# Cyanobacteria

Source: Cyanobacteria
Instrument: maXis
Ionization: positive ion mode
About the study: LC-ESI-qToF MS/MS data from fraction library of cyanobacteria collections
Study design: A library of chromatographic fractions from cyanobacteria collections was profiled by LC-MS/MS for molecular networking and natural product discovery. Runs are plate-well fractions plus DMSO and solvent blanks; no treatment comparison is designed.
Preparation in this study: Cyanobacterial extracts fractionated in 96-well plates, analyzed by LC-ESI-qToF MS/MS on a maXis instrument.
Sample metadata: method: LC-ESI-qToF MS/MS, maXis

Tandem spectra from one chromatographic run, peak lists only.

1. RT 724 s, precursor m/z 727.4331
++++ 70-100%: 685.754
+++ 30-70%: 686.761
++ 10-30%: 122.157, 687.763, 725.831
+ 0-10%: 202.184, 203.199, 224.155, 265.264, 315.308, 339.274, 360.423, 372.391, 421.429, 551.710, 565.704, 657.676, 725.911

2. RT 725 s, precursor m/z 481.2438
++++ 70-100%: 219.164, 411.925, 441.509, 478.562, 479.488
+++ 30-70%: 159.038, 175.199, 213.258, 227.056, 243.238, 347.418, 371.340, 413.459, 442.507, 478.463, 479.004, 479.439, 479.662

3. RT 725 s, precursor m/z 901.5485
++++ 70-100%: 591.530, 623.571
+++ 30-70%: 563.522, 564.523, 592.534
++ 10-30%: 531.481, 559.487, 575.527, 593.534, 622.563, 624.575, 661.604
+ 0-10%: 227.058, 560.493, 565.526, 662.609, 869.954, 870.957

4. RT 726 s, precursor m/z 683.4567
++++ 70-100%: 681.781
+++ 30-70%: 122.153, 399.398
++ 10-30%: 218.188, 223.194, 258.282, 275.282, 331.389, 345.394, 346.406, 359.375, 365.368, 382.392, 429.453, 613.617, 680.865, 681.689, 681.866

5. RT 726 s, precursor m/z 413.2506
++++ 70-100%: 301.274, 327.343, 411.434
+++ 30-70%: 144.144, 227.056, 278.036, 313.363, 346.050, 347.414, 349.333, 410.463, 411.715
++ 10-30%: 372.334

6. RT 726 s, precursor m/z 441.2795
++++ 70-100%: 133.165, 231.187, 438.437
+++ 30-70%: 167.060, 205.262, 255.249, 273.251, 301.130, 313.286, 315.308, 371.323, 371.409, 376.104, 382.407, 438.521, 438.938, 439.334, 439.533

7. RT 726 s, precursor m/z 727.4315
++++ 70-100%: 685.749
++ 10-30%: 122.153, 227.058, 686.749
+ 0-10%: 263.277, 295.088, 305.283, 373.405, 393.342, 443.441, 557.616, 605.737, 684.714, 687.757, 688.758, 700.119, 725.738, 725.848

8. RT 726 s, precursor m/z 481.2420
++++ 70-100%: 107.135, 113.153, 150.127, 171.140, 335.318, 410.262, 451.496, 461.542, 479.484
+++ 30-70%: 159.039, 175.013, 185.147, 215.190, 344.282, 363.286, 397.338, 413.467, 479.661

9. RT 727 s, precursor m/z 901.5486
++++ 70-100%: 591.393, 623.426
+++ 30-70%: 531.360, 563.393, 592.398
++ 10-30%: 559.360, 564.395, 575.391, 622.417, 624.429, 661.453
+ 0-10%: 227.002, 515.361, 532.365, 533.375, 560.367, 593.400, 625.434

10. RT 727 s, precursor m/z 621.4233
++++ 70-100%: 367.308
++ 10-30%: 227.004, 289.248, 368.310, 369.313, 619.570
+ 0-10%: 122.127, 191.187, 337.385, 379.351, 380.340, 521.692, 563.571, 618.574, 618.617, 618.777, 619.510, 619.589

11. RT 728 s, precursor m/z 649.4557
++++ 70-100%: 468.360
+++ 30-70%: 204.113, 469.363, 647.466
++ 10-30%: 226.952, 243.101
+ 0-10%: 205.115, 285.147, 447.897, 470.362

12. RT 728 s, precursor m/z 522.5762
++++ 70-100%: 520.586
+++ 30-70%: 270.316, 271.319
++ 10-30%: 130.159, 184.893, 185.000, 202.042, 240.275, 268.296, 283.133, 329.267, 341.204, 363.068, 412.194, 453.178, 457.280, 459.278, 515.795

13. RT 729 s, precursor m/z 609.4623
++++ 70-100%: 165.092
++ 10-30%: 181.124, 217.122, 329.210, 385.232, 429.374, 430.377, 607.473
+ 0-10%: 135.118, 137.094, 166.094, 191.108, 203.105, 409.343, 427.355, 428.364, 515.396, 606.435

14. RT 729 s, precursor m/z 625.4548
++++ 70-100%: 623.461
+++ 30-70%: 289.179, 623.375
++ 10-30%: 203.119, 216.917, 219.102, 277.207, 290.180, 331.195, 347.263, 367.226, 368.231, 468.352, 491.943, 622.451, 622.543, 623.590, 623.659

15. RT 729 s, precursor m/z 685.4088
++++ 70-100%: 683.434
+++ 30-70%: 683.478
++ 10-30%: 226.954, 301.146, 315.153, 399.217, 400.222, 681.465, 682.473
+ 0-10%: 185.111, 291.159, 303.235, 315.196, 345.219, 359.214, 399.732, 565.354, 621.445

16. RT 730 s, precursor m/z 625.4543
++++ 70-100%: 623.465
+++ 30-70%: 622.436, 623.378
++ 10-30%: 112.115, 165.094, 187.150, 191.105, 203.186, 219.170, 271.168, 289.180, 320.226, 362.942, 368.231, 387.194, 487.089, 519.586, 564.436

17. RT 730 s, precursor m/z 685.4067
++++ 70-100%: 683.433, 683.484
++ 10-30%: 108.081, 301.141, 302.145, 315.155, 331.187, 355.185, 367.223, 399.216, 400.222, 429.254, 430.254, 623.461, 639.501, 681.498, 682.471
+ 0-10%: 411.244

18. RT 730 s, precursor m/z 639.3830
++++ 70-100%: 247.131
+++ 30-70%: 287.162, 597.488
++ 10-30%: 202.059, 206.129, 217.119, 265.962, 277.218, 311.295, 315.191, 316.197, 317.211, 361.198, 371.155, 385.232, 399.313, 624.482, 637.459

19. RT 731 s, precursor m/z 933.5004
++++ 70-100%: 227.005, 283.327, 625.409
+++ 30-70%: 363.013, 465.336, 491.338, 503.355, 508.692, 509.705, 534.346, 538.374, 567.010, 720.530, 771.050, 798.055, 901.705, 915.758, 930.056

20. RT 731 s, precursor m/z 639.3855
++++ 70-100%: 247.187
+++ 30-70%: 206.173, 597.621
++ 10-30%: 202.107, 227.003, 287.227, 325.283, 331.259, 363.062, 385.323, 405.020, 507.251, 537.435, 563.571, 569.443, 570.441, 571.583, 637.592

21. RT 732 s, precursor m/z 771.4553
++++ 70-100%: 227.002
+++ 30-70%: 150.160, 159.002, 363.008, 431.012, 499.012, 635.018, 703.030
++ 10-30%: 287.041, 343.310, 351.263, 503.064, 567.014, 719.167, 768.651, 769.757, 769.843, 769.883

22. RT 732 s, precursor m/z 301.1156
++++ 70-100%: 299.216
+++ 30-70%: 185.159, 211.145, 225.119, 237.244, 243.179, 257.178, 265.242

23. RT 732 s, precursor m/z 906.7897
++++ 70-100%: 902.791, 903.786
+++ 30-70%: 591.392, 592.396, 593.401, 624.430, 625.438, 904.783
++ 10-30%: 227.002, 363.007, 431.013, 563.386, 564.397, 575.388, 623.426, 661.454, 771.025, 839.027

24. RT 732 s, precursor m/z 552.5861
++++ 70-100%: 122.122, 550.752
+++ 30-70%: 165.133, 430.478, 431.485, 493.504
++ 10-30%: 97.125, 109.122, 153.073, 158.999, 164.122, 173.171, 202.108, 329.320, 363.411, 419.453, 483.398, 550.540

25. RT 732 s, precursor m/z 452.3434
++++ 70-100%: 413.356
+++ 30-70%: 159.004, 164.186, 191.217, 217.242, 221.102, 227.002, 238.967, 286.233, 344.074, 379.716, 388.226, 414.373, 432.452, 449.285, 449.352, 450.378, 450.427

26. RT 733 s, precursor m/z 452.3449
++++ 70-100%: 187.083, 413.353, 413.388
+++ 30-70%: 186.113, 188.115, 242.981, 243.102, 249.148, 317.282, 327.215, 329.202, 329.256, 385.323, 394.302, 449.468, 450.398, 450.499, 450.697

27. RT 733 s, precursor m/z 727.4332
++++ 70-100%: 685.590
+++ 30-70%: 686.594
++ 10-30%: 114.917, 136.146, 175.076, 263.187, 329.321, 363.302, 367.400, 373.319, 443.345, 511.385, 623.523, 685.711, 724.704, 725.656, 725.714, 725.761

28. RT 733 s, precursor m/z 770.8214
++++ 70-100%: 227.003
+++ 30-70%: 431.010
++ 10-30%: 108.108, 159.001, 160.001, 172.152, 275.242, 286.274, 295.006, 363.006, 499.020, 567.016, 567.094, 568.033, 635.020, 759.627, 767.695, 768.664

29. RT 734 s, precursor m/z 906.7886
++++ 70-100%: 227.002, 591.392, 592.397, 903.788
+++ 30-70%: 564.399, 593.407, 623.425, 624.428, 625.441, 902.791, 904.788
++ 10-30%: 363.004, 531.368, 559.360, 563.398, 575.395, 703.029, 771.029

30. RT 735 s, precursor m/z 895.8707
++++ 70-100%: 466.534
+++ 30-70%: 467.539
++ 10-30%: 226.951, 430.381, 622.285, 623.282
+ 0-10%: 265.961, 431.386, 452.362, 468.542, 469.359, 531.238, 559.235, 563.263, 591.262, 761.607, 883.550, 893.632

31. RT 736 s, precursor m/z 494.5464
++++ 70-100%: 452.470
+++ 30-70%: 453.474
++ 10-30%: 227.006, 454.478
+ 0-10%: 121.126, 159.155, 165.129, 193.154, 225.029, 230.756, 337.893, 386.003, 407.268, 408.301, 455.421, 456.432, 470.489, 475.503

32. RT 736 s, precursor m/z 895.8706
++++ 70-100%: 591.403, 623.433
+++ 30-70%: 227.006, 430.486, 467.652, 563.398
++ 10-30%: 431.485, 452.469, 467.460, 469.449, 508.717, 531.369, 559.360, 564.403, 622.430, 624.438, 694.994, 894.030

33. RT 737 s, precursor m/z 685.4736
++++ 70-100%: 429.467, 683.760
+++ 30-70%: 683.810
++ 10-30%: 207.196, 227.059, 263.252, 264.258, 305.299, 345.365, 345.407, 411.447, 430.466, 597.612, 625.782, 626.774, 682.788, 683.894
+ 0-10%: 401.419

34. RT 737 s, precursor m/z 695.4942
++++ 70-100%: 339.357
+++ 30-70%: 305.359, 650.831, 693.831
++ 10-30%: 151.186, 165.168, 227.064, 233.262, 257.279, 298.333, 299.329, 340.366, 369.413, 413.464, 627.800, 649.825, 691.840, 692.801

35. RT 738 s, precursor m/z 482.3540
++++ 70-100%: 441.511
+++ 30-70%: 480.779
++ 10-30%: 122.156, 175.017, 202.204, 245.197, 266.085, 346.410, 361.282, 414.481, 415.436, 442.515, 443.518, 465.551, 474.528, 475.044, 479.471, 480.422

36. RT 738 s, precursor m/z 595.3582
++++ 70-100%: 525.539
+++ 30-70%: 227.056, 263.286, 341.376, 538.851, 550.847, 586.941, 593.474
++ 10-30%: 205.258, 215.189, 239.067, 245.213, 275.297, 315.357, 431.124, 528.132, 583.810, 593.730

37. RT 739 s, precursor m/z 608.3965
++++ 70-100%: 605.709
+++ 30-70%: 122.153, 130.048, 159.039, 165.169, 193.216, 198.072, 266.087, 281.294, 289.350, 323.346, 327.346, 329.370, 440.466, 473.499, 475.180, 564.662, 606.688

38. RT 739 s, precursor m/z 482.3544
++++ 70-100%: 441.506
+++ 30-70%: 185.147, 442.511
++ 10-30%: 108.019, 147.143, 171.190, 186.149, 191.182, 216.177, 217.202, 227.235, 229.228, 259.203, 286.119, 331.320, 413.455, 443.521, 479.760

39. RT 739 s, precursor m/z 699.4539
++++ 70-100%: 227.062, 613.735, 614.737
+++ 30-70%: 339.358, 431.120, 697.820
++ 10-30%: 159.038, 239.239, 258.279, 259.279, 295.075, 359.335, 499.137, 527.662, 528.666, 650.826, 695.853, 697.780

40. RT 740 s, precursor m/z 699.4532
++++ 70-100%: 431.119, 613.733, 614.740
+++ 30-70%: 159.039, 217.224, 227.059, 299.302, 339.354, 499.140, 649.821
++ 10-30%: 173.162, 258.284, 363.100, 367.400, 527.655, 615.742, 650.832, 696.836

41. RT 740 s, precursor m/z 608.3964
++++ 70-100%: 165.172, 605.713
+++ 30-70%: 107.131, 111.096, 150.199, 170.186, 188.167, 201.053, 204.212, 329.366, 355.264, 402.127, 539.583, 577.071, 577.645, 590.842, 606.681, 606.721

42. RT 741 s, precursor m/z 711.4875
++++ 70-100%: 236.259, 429.463
+++ 30-70%: 162.188, 227.058, 263.249, 386.426, 495.495, 495.523, 496.495, 502.650, 553.722, 608.714, 666.797, 667.934, 708.856, 708.926, 709.833, 709.901

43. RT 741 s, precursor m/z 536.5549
++++ 70-100%: 266.089
+++ 30-70%: 122.158, 130.046, 135.072, 165.167, 201.053, 229.069, 244.017, 265.240, 267.091, 281.309, 316.963, 438.454, 447.306, 492.785, 497.590, 533.828, 534.837

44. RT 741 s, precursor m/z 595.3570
++++ 70-100%: 227.056, 525.539
+++ 30-70%: 107.141, 155.142, 159.041, 173.159, 189.178, 271.285, 327.328, 341.388, 431.121, 492.794, 548.541, 577.836, 592.704, 592.920, 593.535, 593.675

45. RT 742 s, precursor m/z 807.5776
++++ 70-100%: 315.343
+++ 30-70%: 206.164, 217.208, 227.058, 243.249, 275.290, 343.388, 367.397, 402.126, 448.528, 468.575, 579.719, 721.882, 722.877, 804.875
++ 10-30%: 193.153, 274.284, 291.239

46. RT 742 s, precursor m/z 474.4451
++++ 70-100%: 303.245, 471.323, 472.540
+++ 30-70%: 135.074, 159.042, 172.201, 179.156, 215.171, 220.176, 271.116, 295.368, 337.299, 338.017, 361.312, 420.433, 433.384, 439.001, 472.461

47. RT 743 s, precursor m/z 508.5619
++++ 70-100%: 441.506, 442.508
+++ 30-70%: 140.183, 143.132, 199.191, 255.278, 270.128, 320.833, 371.338, 373.139, 437.442, 460.443, 464.736, 505.656, 505.756, 506.597, 506.711, 506.803

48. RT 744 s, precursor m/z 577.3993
++++ 70-100%: 275.294
++ 10-30%: 123.143, 157.159, 192.210, 227.058, 233.261, 276.296, 295.340, 303.371, 325.367, 404.355, 467.534, 536.830, 559.706, 574.715, 575.669, 575.716
+ 0-10%: 535.636

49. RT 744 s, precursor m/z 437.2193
++++ 70-100%: 434.490
+++ 30-70%: 435.328, 435.496
++ 10-30%: 108.016, 142.051, 266.090, 336.356, 350.342, 353.213, 371.356, 394.398, 404.411, 434.386, 434.954, 435.395, 435.652

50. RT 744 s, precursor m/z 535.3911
++++ 70-100%: 279.303
++ 10-30%: 159.044, 227.061, 266.086, 280.308, 497.596, 533.108, 533.615, 533.682, 533.827
+ 0-10%: 130.134, 133.166, 163.200, 330.283, 402.448, 532.401, 532.597, 532.800

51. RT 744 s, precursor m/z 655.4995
++++ 70-100%: 652.807, 653.821
+++ 30-70%: 319.372, 653.752
++ 10-30%: 108.136, 147.186, 163.190, 187.198, 213.233, 254.312, 329.395, 463.450, 492.788, 596.763, 596.800, 611.751, 612.795, 652.666

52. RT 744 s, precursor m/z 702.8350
++++ 70-100%: 361.348
+++ 30-70%: 159.042, 227.058, 362.349, 431.116, 499.138, 699.826
++ 10-30%: 363.097, 567.158, 687.821, 700.827
+ 0-10%: 175.190, 279.294, 309.322, 421.456, 432.129, 640.800, 700.893

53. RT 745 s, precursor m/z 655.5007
++++ 70-100%: 653.811
+++ 30-70%: 178.181, 227.057, 652.802
++ 10-30%: 122.155, 228.061, 244.060, 303.374, 319.374, 320.375, 363.091, 383.394, 391.349, 466.731, 595.789, 596.784, 652.712, 653.729

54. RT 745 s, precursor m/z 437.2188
++++ 70-100%: 149.093, 434.488, 435.423, 435.494
+++ 30-70%: 166.096, 172.202, 191.194, 223.244, 231.144, 237.807, 253.004, 281.334, 301.130, 358.347, 365.348, 417.478, 418.202, 435.398

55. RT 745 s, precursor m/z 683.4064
++++ 70-100%: 331.341, 681.784
+++ 30-70%: 122.152, 207.228, 325.210, 345.360, 356.431, 361.406, 429.468, 430.461, 550.083, 613.630, 664.767, 680.810, 680.851, 681.877
++ 10-30%: 399.471, 681.600

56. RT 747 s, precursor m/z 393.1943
++++ 70-100%: 149.097, 159.035, 227.059
+++ 30-70%: 167.108, 168.113, 177.037, 285.358, 318.386, 325.378, 355.113, 360.237, 372.421, 390.353, 390.434, 391.348, 391.391, 391.426

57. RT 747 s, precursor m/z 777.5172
++++ 70-100%: 497.542, 773.841
+++ 30-70%: 108.127, 131.136, 227.059, 249.225, 291.232, 303.340, 306.124, 371.350, 435.391, 498.547, 499.572, 521.544, 522.560, 775.268, 775.974
++ 10-30%: 134.171

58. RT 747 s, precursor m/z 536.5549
++++ 70-100%: 279.301
+++ 30-70%: 327.136, 533.825, 534.827
++ 10-30%: 95.126, 122.154, 130.046, 266.082, 266.201, 284.340, 326.136, 337.979, 402.130, 492.656, 533.609, 533.636, 534.069, 534.810

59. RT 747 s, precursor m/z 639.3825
++++ 70-100%: 569.583
+++ 30-70%: 195.178, 197.062, 199.191, 200.162, 227.057, 261.250, 271.278, 321.355, 357.397, 369.201, 387.428, 581.577, 637.153, 637.596, 637.713, 637.763, 637.836

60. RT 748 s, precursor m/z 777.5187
++++ 70-100%: 159.033, 497.544, 773.859
+++ 30-70%: 108.126, 131.129, 165.168, 198.070, 227.056, 235.244, 306.124, 431.117, 495.568, 498.546, 521.556, 757.568, 774.922, 775.233, 775.805
